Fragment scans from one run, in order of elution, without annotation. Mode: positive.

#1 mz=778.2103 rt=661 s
> 774.8537 482
> 774.5162 374
> 737.4999 472
> 621.4170 392
> 563.3760 408
> 548.3523 409
> 519.3337 399
> 505.3353 362
> 490.3121 399
> 447.2923 361
> 389.2525 420
> 233.1769 514
> 175.1363 514
> 157.1257 512
> 133.0895 371
> 117.0953 999
> 115.0794 441
> 99.0849 384

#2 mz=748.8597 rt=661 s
> 746.8440 138
> 746.5087 411
> 746.1729 631
> 745.8391 999
> 745.5044 738
> 737.5038 118
> 731.1642 133
> 730.8310 118
> 701.8127 127
> 679.4579 124
> 621.4141 118
> 505.3339 142
> 447.2913 125
> 446.2851 123
> 233.1764 107
> 175.1360 170
> 117.0951 160
> 99.0848 114

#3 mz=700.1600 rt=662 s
> 679.4583 819
> 665.4431 788
> 621.4173 729
> 607.4015 653
> 563.3759 762
> 549.3609 584
> 505.3345 798
> 491.3185 657
> 489.3219 671
> 467.3103 599
> 460.3016 660
> 447.2922 937
> 438.2877 629
> 433.2776 795
> 431.2800 676
> 389.2516 703
> 175.1363 629
> 117.0953 999

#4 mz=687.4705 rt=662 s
> 687.4713 999
> 679.4594 151
> 667.7870 65
> 621.4171 112
> 563.3749 112
> 525.3514 78
> 505.3350 123
> 496.3295 116
> 467.8104 69
> 467.3097 132
> 447.2931 152
> 438.7903 66
> 438.2889 145
> 409.2682 134
> 389.2522 115
> 380.2475 96
> 175.1366 60
> 117.0953 75

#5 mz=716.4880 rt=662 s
> 716.4875 999
> 709.4691 42
> 679.4576 46
> 621.4172 40
> 563.3754 41
> 511.3344 37
> 505.3335 41
> 496.3317 33
> 482.3144 41
> 467.3097 33
> 453.2935 46
> 447.2924 51
> 424.2723 39
> 419.2620 34
> 409.2674 45
> 395.2517 33
> 389.2515 36
> 117.0951 54

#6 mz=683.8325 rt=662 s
> 682.1305 859
> 680.4631 361
> 679.4593 999
> 621.4178 840
> 563.3754 737
> 525.3511 485
> 505.3338 865
> 496.3303 656
> 467.8106 345
> 467.3093 802
> 447.2932 928
> 438.7905 386
> 438.2886 786
> 409.2679 761
> 389.2520 748
> 380.2471 571
> 175.1368 479
> 117.0948 540

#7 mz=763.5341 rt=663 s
> 760.5146 597
> 760.1765 652
> 759.8433 492
> 739.4812 456
> 737.4975 545
> 679.4606 443
> 621.4181 432
> 563.3737 535
> 555.3627 430
> 526.3434 451
> 505.3365 445
> 447.2925 512
> 439.2801 461
> 438.2915 445
> 409.2688 416
> 175.1363 722
> 157.1258 530
> 117.0952 999

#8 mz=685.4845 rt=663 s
> 682.4634 671
> 682.1318 331
> 679.4595 999
> 621.4184 827
> 563.3754 785
> 525.3505 426
> 505.3339 823
> 496.3291 534
> 467.8115 378
> 467.3095 664
> 447.2935 999
> 438.7911 336
> 438.2878 650
> 409.2686 659
> 389.2516 690
> 380.2474 479
> 175.1360 415
> 117.0952 579

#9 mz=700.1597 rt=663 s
> 679.4587 956
> 665.4429 929
> 621.4165 865
> 607.4017 739
> 563.3743 899
> 505.3351 879
> 496.3310 694
> 491.3190 762
> 489.3214 747
> 467.3095 671
> 460.3024 715
> 447.2929 999
> 438.2883 769
> 433.2780 752
> 431.2805 858
> 389.2521 838
> 175.1366 862
> 117.0955 980

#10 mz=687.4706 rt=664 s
> 687.4712 999
> 679.4580 146
> 621.4182 116
> 563.3754 103
> 525.3513 75
> 505.3340 119
> 496.8317 57
> 496.3303 98
> 467.8096 60
> 467.3092 124
> 447.2918 132
> 438.7906 65
> 438.2888 125
> 409.2682 128
> 389.2520 104
> 380.2479 79
> 175.1362 57
> 117.0952 70

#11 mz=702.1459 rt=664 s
> 702.1467 999
> 679.4585 80
> 665.4428 61
> 621.4160 65
> 563.3768 57
> 518.3422 59
> 505.3346 65
> 489.3212 71
> 467.3097 65
> 460.3017 80
> 447.2926 82
> 438.2888 80
> 433.2780 67
> 431.2806 84
> 409.2673 73
> 402.2596 58
> 389.2513 61
> 117.0953 67

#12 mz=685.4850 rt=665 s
> 682.4633 347
> 680.4628 343
> 679.4596 999
> 621.4174 880
> 563.3758 807
> 525.3513 446
> 505.3351 883
> 496.3295 579
> 467.8112 336
> 467.3092 656
> 447.2932 985
> 438.7905 378
> 438.2889 753
> 409.2682 678
> 389.2525 705
> 380.2463 496
> 175.1367 442
> 117.0953 620

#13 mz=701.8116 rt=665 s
> 701.8125 999
> 679.4576 53
> 665.4417 47
> 621.4164 52
> 607.4023 39
> 563.3754 47
> 505.3341 51
> 496.3290 40
> 489.3214 42
> 467.3106 45
> 460.3019 48
> 447.2921 52
> 438.2885 55
> 433.2778 48
> 431.2798 48
> 409.2671 45
> 389.2507 42
> 117.0954 55

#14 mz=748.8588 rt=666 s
> 745.8356 916
> 745.5037 653
> 737.4968 700
> 679.4578 814
> 621.4178 678
> 563.3770 691
> 505.3337 929
> 475.3065 758
> 467.3113 616
> 447.2932 856
> 446.2869 693
> 438.2901 636
> 417.2667 610
> 409.2681 584
> 389.2516 676
> 175.1358 934
> 157.1259 753
> 117.0954 999

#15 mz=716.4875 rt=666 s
> 716.4874 999
> 679.4590 74
> 621.4192 76
> 563.3757 57
> 505.3344 65
> 496.3286 58
> 491.3182 53
> 489.3211 54
> 482.3145 58
> 467.3095 62
> 460.3032 67
> 447.2924 85
> 438.2877 70
> 431.2792 60
> 402.2606 55
> 389.2517 63
> 175.1358 64
> 117.0954 88

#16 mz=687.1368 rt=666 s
> 687.1370 999
> 680.4623 41
> 679.4595 93
> 621.4174 80
> 563.3759 72
> 525.3511 45
> 505.3344 80
> 496.8309 34
> 496.3308 66
> 467.8116 39
> 467.3097 79
> 447.2936 102
> 438.7908 40
> 438.2893 88
> 409.2686 75
> 389.2516 71
> 380.2473 53
> 117.0952 49

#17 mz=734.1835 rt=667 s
> 731.8315 355
> 731.4946 673
> 731.1620 999
> 730.8286 688
> 709.4689 402
> 687.1362 426
> 686.8021 400
> 679.4609 386
> 621.4152 314
> 505.3356 365
> 482.3157 332
> 467.3076 313
> 453.2953 337
> 447.2926 411
> 438.2892 355
> 424.2725 321
> 175.1360 486
> 117.0947 477

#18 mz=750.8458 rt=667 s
> 750.8449 999
> 737.5012 59
> 679.4563 56
> 621.4163 48
> 563.3749 56
> 505.3332 57
> 504.3271 70
> 475.3067 68
> 467.3101 55
> 447.2922 65
> 446.2869 61
> 438.2902 55
> 417.2657 58
> 409.2688 57
> 389.2504 58
> 175.1366 49
> 117.0948 67
> 99.0850 52

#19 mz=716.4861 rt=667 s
> 716.4873 999
> 679.4567 110
> 665.4425 87
> 621.4194 98
> 563.3749 100
> 505.3332 104
> 489.3203 82
> 467.3096 103
> 460.3008 108
> 447.2913 125
> 438.2897 112
> 433.2795 95
> 431.2798 101
> 409.2689 140
> 402.2600 112
> 389.2517 100
> 175.1360 103
> 117.0956 167

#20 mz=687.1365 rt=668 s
> 687.1367 999
> 680.4627 34
> 679.4597 90
> 621.4183 73
> 563.3753 67
> 525.3501 48
> 505.3346 69
> 496.8326 34
> 496.3301 63
> 467.8111 39
> 467.3096 75
> 447.2931 88
> 438.7900 36
> 438.2888 77
> 409.2682 71
> 389.2519 65
> 380.2474 54
> 117.0954 44

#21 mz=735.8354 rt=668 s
> 735.8355 999
> 709.4706 47
> 687.1362 41
> 679.4590 56
> 511.3360 41
> 505.3368 42
> 482.3146 47
> 467.3100 44
> 453.2931 52
> 447.2916 44
> 438.2889 47
> 424.2725 56
> 419.2618 42
> 409.2668 37
> 389.2510 38
> 380.2473 38
> 175.1364 37
> 117.0954 54

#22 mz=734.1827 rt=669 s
> 731.4993 715
> 731.1641 984
> 730.8282 738
> 709.4678 670
> 687.1381 681
> 686.8033 627
> 679.4600 802
> 621.4174 688
> 505.3342 769
> 482.3146 649
> 453.2949 842
> 447.2918 853
> 438.2892 736
> 424.2731 769
> 409.2682 705
> 395.2530 630
> 175.1366 859
> 117.0953 999

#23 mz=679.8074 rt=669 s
> 621.4183 613
> 563.3768 670
> 525.3513 313
> 505.3340 787
> 496.3310 452
> 467.3101 467
> 447.2930 999
> 438.2891 537
> 409.2678 509
> 389.2519 643
> 380.2470 339
> 351.2267 237
> 233.1772 291
> 186.1274 235
> 175.1365 534
> 157.1252 274
> 117.0952 684
> 115.0795 240

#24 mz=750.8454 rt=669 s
> 750.8450 999
> 737.5015 74
> 695.4554 48
> 679.4585 60
> 621.4171 52
> 533.3479 59
> 505.3345 61
> 504.3273 69
> 496.3298 50
> 475.3073 62
> 467.3112 57
> 447.2914 85
> 446.2869 71
> 438.2894 68
> 417.2647 51
> 389.2505 60
> 175.1373 52
> 117.0950 68

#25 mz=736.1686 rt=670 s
> 736.1703 999
> 709.4704 54
> 679.4602 68
> 540.3568 58
> 511.3361 67
> 505.3338 62
> 496.3297 53
> 482.3145 70
> 467.3101 65
> 453.2936 86
> 447.2936 67
> 438.2891 80
> 424.2745 71
> 409.2685 64
> 395.2521 58
> 389.2519 53
> 175.1363 52
> 117.0951 71

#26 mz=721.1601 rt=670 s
> 721.1599 999
> 702.1465 55
> 701.8104 92
> 701.4772 90
> 679.4603 61
> 621.4162 50
> 518.3423 45
> 505.3341 47
> 489.3217 55
> 467.3086 47
> 460.3016 47
> 447.2940 60
> 438.2892 64
> 433.2762 50
> 431.2801 61
> 409.2681 54
> 175.1366 52
> 117.0953 62

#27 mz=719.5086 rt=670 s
> 717.1574 376
> 716.8231 766
> 716.4875 999
> 716.1533 684
> 701.8128 245
> 701.4737 191
> 679.4585 204
> 665.4432 202
> 621.4211 193
> 563.3796 195
> 491.3185 186
> 460.3036 209
> 447.2934 217
> 438.2899 178
> 433.2759 181
> 431.2831 184
> 175.1364 201
> 117.0952 306

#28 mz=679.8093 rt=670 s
> 621.4162 734
> 563.3755 749
> 554.3719 255
> 525.3519 346
> 505.3346 852
> 496.3316 412
> 467.3099 490
> 447.2928 999
> 438.2878 607
> 409.2674 534
> 389.2521 723
> 380.2481 412
> 233.1774 275
> 186.1278 274
> 175.1362 575
> 157.1262 262
> 117.0953 699
> 115.0800 274

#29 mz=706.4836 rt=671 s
> 706.4850 999
> 702.8170 102
> 687.8054 105
> 687.4728 180
> 687.1375 359
> 686.8027 368
> 679.4593 91
> 621.4174 82
> 563.3768 65
> 505.3343 91
> 496.3315 90
> 467.3094 110
> 447.2943 95
> 438.2892 111
> 409.2685 98
> 389.2527 85
> 380.2491 66
> 117.0951 73

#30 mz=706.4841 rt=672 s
> 706.4846 999
> 702.8172 77
> 687.4720 160
> 687.1378 290
> 686.8026 263
> 679.4568 95
> 621.4179 83
> 563.3753 77
> 525.3528 68
> 505.3328 81
> 496.3298 84
> 467.3090 100
> 447.2937 112
> 438.2899 118
> 409.2683 88
> 389.2524 70
> 380.2473 73
> 117.0957 61

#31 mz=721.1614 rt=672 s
> 721.1602 999
> 701.8129 45
> 701.4799 45
> 679.4576 53
> 621.4197 44
> 563.3765 47
> 518.3445 48
> 505.3348 47
> 489.3212 47
> 467.3077 53
> 460.3019 64
> 447.2935 65
> 438.2888 58
> 433.2777 52
> 431.2786 64
> 409.2682 45
> 389.2522 46
> 117.0956 57

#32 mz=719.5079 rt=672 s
> 716.8228 793
> 716.4872 999
> 716.1550 724
> 679.4571 440
> 665.4445 424
> 563.3751 438
> 505.3332 437
> 489.3216 452
> 467.3097 404
> 447.2923 556
> 438.2881 395
> 433.2786 451
> 431.2803 430
> 402.2603 422
> 389.2528 513
> 175.1363 520
> 157.1258 389
> 117.0952 654

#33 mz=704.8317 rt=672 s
> 702.8157 118
> 702.4800 305
> 702.1469 600
> 701.8130 999
> 701.4786 639
> 687.4726 75
> 687.1388 159
> 686.8018 145
> 679.4590 99
> 621.4181 97
> 563.3765 82
> 505.3347 106
> 496.3304 76
> 467.3100 79
> 447.2923 102
> 438.2886 105
> 409.2679 81
> 389.2520 85

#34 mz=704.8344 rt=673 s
> 702.8189 125
> 702.4842 331
> 702.1497 718
> 701.8151 999
> 701.4808 682
> 687.4730 102
> 687.1390 174
> 686.8053 196
> 679.4617 149
> 621.4196 133
> 563.3771 119
> 505.3355 142
> 496.3314 110
> 467.3115 125
> 447.2950 172
> 438.2908 133
> 409.2694 122
> 389.2528 118

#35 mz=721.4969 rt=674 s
> 721.4973 999
> 679.4615 72
> 665.4473 57
> 621.4189 58
> 518.3458 57
> 505.3362 65
> 496.3336 58
> 489.3237 87
> 467.3120 80
> 460.3043 67
> 447.2938 73
> 438.2906 80
> 433.2797 63
> 431.2813 82
> 409.2673 60
> 402.2624 62
> 389.2517 58
> 117.0955 67

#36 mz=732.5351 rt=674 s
> 709.4719 468
> 706.8201 612
> 706.4883 999
> 706.1522 554
> 679.4602 542
> 621.4213 450
> 563.3776 437
> 511.3379 455
> 505.3366 464
> 482.3157 614
> 467.3127 447
> 453.2935 569
> 447.2946 549
> 438.2914 509
> 424.2733 573
> 409.2703 455
> 175.1371 552
> 117.0959 593

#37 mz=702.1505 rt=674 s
> 702.1497 999
> 679.4618 420
> 621.4198 375
> 563.3786 354
> 525.3521 301
> 505.3373 355
> 496.3342 396
> 467.8144 258
> 467.3116 501
> 447.2946 524
> 438.2913 510
> 409.7728 214
> 409.2693 434
> 389.2530 376
> 380.2495 315
> 186.1287 220
> 175.1373 263
> 117.0958 330

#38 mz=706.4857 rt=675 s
> 706.4872 999
> 687.4745 51
> 687.1392 101
> 686.8049 92
> 679.4608 95
> 621.4186 83
> 563.3785 75
> 525.3531 70
> 505.3360 74
> 496.3331 81
> 467.8137 45
> 467.3116 92
> 447.2935 97
> 438.2900 103
> 409.2693 100
> 389.2522 78
> 380.2476 60
> 117.0955 55

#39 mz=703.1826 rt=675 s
> 701.4793 999
> 679.4612 305
> 621.4197 293
> 563.3778 278
> 554.3745 160
> 525.3544 212
> 505.3359 291
> 496.3325 283
> 467.8120 165
> 467.3118 362
> 447.2947 356
> 438.7920 184
> 438.2899 350
> 409.2697 269
> 389.2539 281
> 380.2479 250
> 175.1371 179
> 117.0960 200

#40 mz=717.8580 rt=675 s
> 679.4615 697
> 621.4189 702
> 563.3779 652
> 518.3455 690
> 505.3361 689
> 496.3329 735
> 489.3239 867
> 467.3101 842
> 460.3043 999
> 447.2951 852
> 438.2899 950
> 433.2786 717
> 431.2807 799
> 409.2699 736
> 402.2611 819
> 375.2367 669
> 175.1369 693
> 117.0959 927

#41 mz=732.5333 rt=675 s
> 709.4723 376
> 707.1546 410
> 706.8199 771
> 706.4886 999
> 706.1506 574
> 679.4636 383
> 651.4302 333
> 511.3378 378
> 505.3344 382
> 482.3167 420
> 467.3103 347
> 453.2951 429
> 438.2903 460
> 424.2740 418
> 419.2636 328
> 409.2715 369
> 175.1373 366
> 117.0954 529

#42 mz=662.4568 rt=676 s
> 660.4382 881
> 660.1899 896
> 659.9435 999
> 659.6953 955
> 659.4511 742
> 659.2066 737
> 621.4111 537
> 525.3561 560
> 496.3331 655
> 467.3098 621
> 447.2878 473
> 410.2659 555
> 409.2686 594
> 175.1378 617
> 157.1260 546
> 133.0903 628
> 117.0953 603
> 115.0797 469

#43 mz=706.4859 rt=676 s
> 706.4854 999
> 687.1374 52
> 686.8041 53
> 679.4599 86
> 621.4182 80
> 563.3771 67
> 525.3511 60
> 505.3362 75
> 496.3306 73
> 467.8122 48
> 467.3103 97
> 447.2942 88
> 438.7921 45
> 438.2898 94
> 409.2688 88
> 389.2531 70
> 380.2481 60
> 117.0956 56

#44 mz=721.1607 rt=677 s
> 721.1606 999
> 679.4584 49
> 665.4437 40
> 621.4185 40
> 563.3768 39
> 505.3352 38
> 496.3313 43
> 489.3241 45
> 467.3097 45
> 460.3030 56
> 447.2939 53
> 438.2892 54
> 433.2793 41
> 431.2813 50
> 409.2679 41
> 402.2605 42
> 389.2522 40
> 117.0950 51

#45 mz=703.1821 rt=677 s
> 701.4799 999
> 679.4607 775
> 621.4175 720
> 563.3761 635
> 554.3721 361
> 525.3530 545
> 505.3350 697
> 496.8337 347
> 496.3312 609
> 467.3113 783
> 447.2932 793
> 438.7904 361
> 438.2898 853
> 409.2697 752
> 389.2528 654
> 380.2480 529
> 175.1367 409
> 117.0951 488

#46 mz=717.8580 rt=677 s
> 679.4588 855
> 665.4443 750
> 621.4188 781
> 563.3767 671
> 505.3354 646
> 491.3207 653
> 489.3232 927
> 467.3099 832
> 460.3030 937
> 447.2936 945
> 438.2895 881
> 433.2784 656
> 431.2827 999
> 409.2694 753
> 402.2616 805
> 389.2518 682
> 175.1365 754
> 117.0953 887

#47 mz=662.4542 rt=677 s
> 660.4466 721
> 660.1914 636
> 659.9355 703
> 659.4556 738
> 659.1983 999
> 658.9467 728
> 563.3719 574
> 562.3740 661
> 555.3713 572
> 496.3297 579
> 468.3066 576
> 389.2471 560
> 380.2453 524
> 226.9555 676
> 175.1360 665
> 133.0903 684
> 117.0956 767
> 99.0854 585

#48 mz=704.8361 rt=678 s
> 702.1517 449
> 701.8156 764
> 701.4811 490
> 679.4641 833
> 621.4189 762
> 563.3783 739
> 525.3544 528
> 505.3360 760
> 496.3326 674
> 467.8138 386
> 467.3112 735
> 447.2959 999
> 438.2917 736
> 409.2708 692
> 389.2532 607
> 380.2486 479
> 175.1375 407
> 117.0958 555

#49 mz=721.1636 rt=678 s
> 721.1636 999
> 679.4633 42
> 621.4175 44
> 563.3777 36
> 518.3464 37
> 505.3364 39
> 496.3329 37
> 489.3249 44
> 467.3125 45
> 460.3044 49
> 447.2959 46
> 438.2915 50
> 433.2802 40
> 431.2828 51
> 409.2706 39
> 402.2622 37
> 389.2531 40
> 117.0956 43

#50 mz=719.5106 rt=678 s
> 679.4622 985
> 665.4440 762
> 621.4200 759
> 563.3770 802
> 505.3378 915
> 496.3323 719
> 489.3272 830
> 467.3109 702
> 460.3058 793
> 447.2946 963
> 438.2912 856
> 433.2799 899
> 431.2825 890
> 409.2697 795
> 402.2618 749
> 389.2535 702
> 175.1373 824
> 117.0957 999

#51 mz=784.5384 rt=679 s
> 784.5384 999
> 737.5010 42
> 621.4207 35
> 555.3657 37
> 526.3452 35
> 505.3369 38
> 497.3206 46
> 468.3015 49
> 467.3116 33
> 447.2943 46
> 439.2815 51
> 438.2876 34
> 409.2674 43
> 380.2487 36
> 175.1367 47
> 157.1272 44
> 117.0960 53
> 99.0850 36

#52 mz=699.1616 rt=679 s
> 679.4619 707
> 621.4194 852
> 563.3782 787
> 554.3777 336
> 525.3538 398
> 505.3358 871
> 496.3314 616
> 467.3117 623
> 447.2956 999
> 438.2900 619
> 409.2702 593
> 389.2530 657
> 380.2498 420
> 233.1775 438
> 186.1284 299
> 175.1367 534
> 157.1265 328
> 117.0958 719

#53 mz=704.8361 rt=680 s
> 701.8155 439
> 679.4626 967
> 621.4194 788
> 563.3787 739
> 554.3750 380
> 525.3544 554
> 505.3376 806
> 496.8332 371
> 496.3340 719
> 467.8141 358
> 467.3132 808
> 447.2957 999
> 438.2909 873
> 409.2709 690
> 389.2544 719
> 380.2499 499
> 175.1372 450
> 117.0956 621

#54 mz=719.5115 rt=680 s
> 679.4630 865
> 665.4469 660
> 621.4202 776
> 563.3785 711
> 518.3469 634
> 505.3372 866
> 491.3216 677
> 489.3244 668
> 460.3045 743
> 447.2959 874
> 438.2902 852
> 433.2795 698
> 431.2833 722
> 409.2702 717
> 402.2634 651
> 389.2537 643
> 175.1373 657
> 117.0959 999

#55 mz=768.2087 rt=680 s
> 765.8582 489
> 765.5258 770
> 765.1906 999
> 764.8547 800
> 737.5047 681
> 721.1652 618
> 621.4199 473
> 563.3757 494
> 505.3372 528
> 504.3313 601
> 475.3080 552
> 467.3116 495
> 447.2932 665
> 446.2892 467
> 417.2674 565
> 175.1372 833
> 157.1271 466
> 117.0961 887

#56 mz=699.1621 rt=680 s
> 679.4634 767
> 621.4199 771
> 563.3798 788
> 525.3560 465
> 505.3381 886
> 496.3330 560
> 467.3116 587
> 447.2955 999
> 438.2925 739
> 409.2704 647
> 389.2543 650
> 380.2510 518
> 233.1780 397
> 186.1285 308
> 175.1368 534
> 157.1273 382
> 117.0960 701
> 115.0799 292

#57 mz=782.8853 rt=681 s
> 779.5298 381
> 737.5075 492
> 679.4604 418
> 621.4191 418
> 555.3637 500
> 526.3429 369
> 505.3349 370
> 497.3228 521
> 496.3276 422
> 468.3017 557
> 467.3130 535
> 447.2962 442
> 439.2801 438
> 438.2914 394
> 233.1796 434
> 175.1385 662
> 157.1268 453
> 117.0958 999

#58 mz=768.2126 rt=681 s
> 765.5244 462
> 765.1913 687
> 764.8578 576
> 737.5056 513
> 679.4645 554
> 621.4186 464
> 563.3809 481
> 533.3525 484
> 496.3343 460
> 475.3109 510
> 467.3127 581
> 447.2943 506
> 446.2903 654
> 417.2693 481
> 389.2534 494
> 175.1368 609
> 117.0957 999
> 99.0855 455

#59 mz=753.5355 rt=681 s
> 751.1868 319
> 750.8496 668
> 750.5151 999
> 750.1826 722
> 737.5076 206
> 735.5020 195
> 706.8246 271
> 706.4894 390
> 706.1552 322
> 679.4627 223
> 482.3197 222
> 467.3133 175
> 453.2960 222
> 447.2951 188
> 438.2915 187
> 424.2748 209
> 175.1377 194
> 117.0959 325

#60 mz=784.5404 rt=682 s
> 784.5396 999
> 739.4908 38
> 737.5061 37
> 679.4638 50
> 621.4175 42
> 584.3880 37
> 555.3659 38
> 526.3441 42
> 497.3288 46
> 468.3024 60
> 467.3118 47
> 447.2958 52
> 439.2824 40
> 438.2920 47
> 175.1381 49
> 157.1269 40
> 117.0965 60
> 99.0858 35

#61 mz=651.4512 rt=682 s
> 649.4387 860
> 649.1863 677
> 648.9328 508
> 648.4376 999
> 648.1933 506
> 526.3445 453
> 525.3558 710
> 518.3539 479
> 489.3186 461
> 468.3044 643
> 467.3087 698
> 447.2918 460
> 439.2844 480
> 409.2650 527
> 175.1387 517
> 133.0897 578
> 117.0954 632
> 99.0864 461

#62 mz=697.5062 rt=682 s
> 679.4627 632
> 621.4228 678
> 563.3796 572
> 554.3760 378
> 525.3559 413
> 505.3385 886
> 496.3325 634
> 467.8148 435
> 467.3134 881
> 447.2974 999
> 438.7913 435
> 438.2924 974
> 409.2722 917
> 389.2546 762
> 380.2495 699
> 233.1794 448
> 175.1379 681
> 117.0959 890

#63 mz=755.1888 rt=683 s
> 755.1885 999
> 737.5069 53
> 706.8240 53
> 706.4890 67
> 706.1556 47
> 540.3607 38
> 511.3398 53
> 482.3175 52
> 453.2954 51
> 447.2963 46
> 438.2934 43
> 424.2755 48
> 409.2711 37
> 395.2556 39
> 389.2559 46
> 175.1371 45
> 117.0959 55
> 99.0865 42

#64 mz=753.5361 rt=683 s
> 750.8502 638
> 750.5134 999
> 750.1818 737
> 737.5005 380
> 709.4758 395
> 706.8256 449
> 706.4863 609
> 706.1555 602
> 679.4656 380
> 563.3801 373
> 496.3311 377
> 453.2994 419
> 447.2981 446
> 438.2914 364
> 424.2787 407
> 409.2702 385
> 389.2536 386
> 117.0960 543

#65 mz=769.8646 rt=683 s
> 769.8638 999
> 737.5060 38
> 679.4619 35
> 621.4230 35
> 563.3755 32
> 562.3753 37
> 505.3393 46
> 504.3322 42
> 496.3311 36
> 475.3113 46
> 467.3157 32
> 447.2959 38
> 446.2917 42
> 438.2924 36
> 417.2681 33
> 389.2532 32
> 175.1374 44
> 117.0957 46

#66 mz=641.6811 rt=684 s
> 641.6829 999
> 638.4277 42
> 592.3855 42
> 554.3671 53
> 533.3546 40
> 525.3544 53
> 505.3216 43
> 489.3286 41
> 482.3132 47
> 476.3009 42
> 453.2980 48
> 447.2921 40
> 438.2932 45
> 409.2700 38
> 402.2629 38
> 175.1376 46
> 133.0910 38
> 117.0957 49

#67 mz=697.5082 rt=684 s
> 679.4641 641
> 621.4216 639
> 563.3828 692
> 525.3547 484
> 505.3378 926
> 496.3347 571
> 467.8145 464
> 467.3140 840
> 447.2951 999
> 438.7950 454
> 438.2915 943
> 409.7731 427
> 409.2711 740
> 389.2560 784
> 380.2496 641
> 233.1797 432
> 175.1370 721
> 117.0960 938

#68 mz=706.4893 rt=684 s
> 706.4894 999
> 679.4634 76
> 621.4203 66
> 563.3790 58
> 554.3757 36
> 525.3547 52
> 505.3376 67
> 496.8355 36
> 496.3343 68
> 467.8148 38
> 467.3120 76
> 447.2955 77
> 438.7931 38
> 438.2920 81
> 409.2708 65
> 389.2543 58
> 380.2500 46
> 117.0961 40

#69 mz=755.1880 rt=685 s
> 755.1878 999
> 737.5081 49
> 706.4893 57
> 706.1528 46
> 540.3603 40
> 511.3402 53
> 496.3326 38
> 482.3186 58
> 477.3067 37
> 467.3132 44
> 453.2982 47
> 447.2980 41
> 438.2925 49
> 424.2766 57
> 419.2659 38
> 409.2709 38
> 395.2557 42
> 117.0961 54

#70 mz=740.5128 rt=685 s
> 740.5126 999
> 737.5070 68
> 721.4971 83
> 721.1654 149
> 720.8306 128
> 518.3487 44
> 505.3391 42
> 496.3339 58
> 489.3260 53
> 467.3124 56
> 460.3036 56
> 447.2942 44
> 438.2905 48
> 431.2834 44
> 409.2686 48
> 402.2630 44
> 389.2540 48
> 117.0962 51

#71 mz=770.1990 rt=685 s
> 770.1982 999
> 753.5046 48
> 737.5048 58
> 679.4641 59
> 621.4209 47
> 563.3773 56
> 533.3537 61
> 505.3367 52
> 504.3322 59
> 496.3334 48
> 475.3075 64
> 467.3135 64
> 447.2960 64
> 446.2900 76
> 438.2920 49
> 417.2698 49
> 409.2729 58
> 117.0956 58

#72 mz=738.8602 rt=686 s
> 736.8414 119
> 736.5068 300
> 736.1753 630
> 735.8400 999
> 735.5056 572
> 723.4897 116
> 721.4987 113
> 721.1663 230
> 720.8299 177
> 679.4614 109
> 621.4250 100
> 489.3229 132
> 467.3141 121
> 447.2950 104
> 438.2925 112
> 431.2830 145
> 409.2679 102
> 117.0962 122

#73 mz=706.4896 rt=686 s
> 706.4901 999
> 679.4636 74
> 621.4218 65
> 563.3809 52
> 554.3774 36
> 525.3552 45
> 505.3380 62
> 496.3346 66
> 467.8150 33
> 467.3123 71
> 447.2963 81
> 438.7932 38
> 438.2924 76
> 409.2719 69
> 389.2545 55
> 380.2499 48
> 175.1375 33
> 117.0962 48

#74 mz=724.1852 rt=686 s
> 722.4962 55
> 722.2365 31
> 722.1693 121
> 721.8347 320
> 721.5004 693
> 721.1658 999
> 720.8303 682
> 706.8243 69
> 706.4886 133
> 706.1565 133
> 679.4629 35
> 621.4223 32
> 525.3554 33
> 505.3367 33
> 467.3141 38
> 447.2968 39
> 438.2927 31
> 389.2559 32

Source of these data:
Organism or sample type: Mus musculus
Acquired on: impact
Study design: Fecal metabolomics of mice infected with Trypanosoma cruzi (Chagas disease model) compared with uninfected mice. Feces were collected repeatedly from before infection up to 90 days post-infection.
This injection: infection phase: post; treatment: uninfected control; latitude and longitude as deposited: 32.84 N, 117.26 W; health: healthy; material: feces; extract: 50% methanol; time: day 17 post-infection; method: LC-MS C18 positive ESI, maXis Impact
Tags: Chagas, fecal, Trypanosoma cruzi
Repository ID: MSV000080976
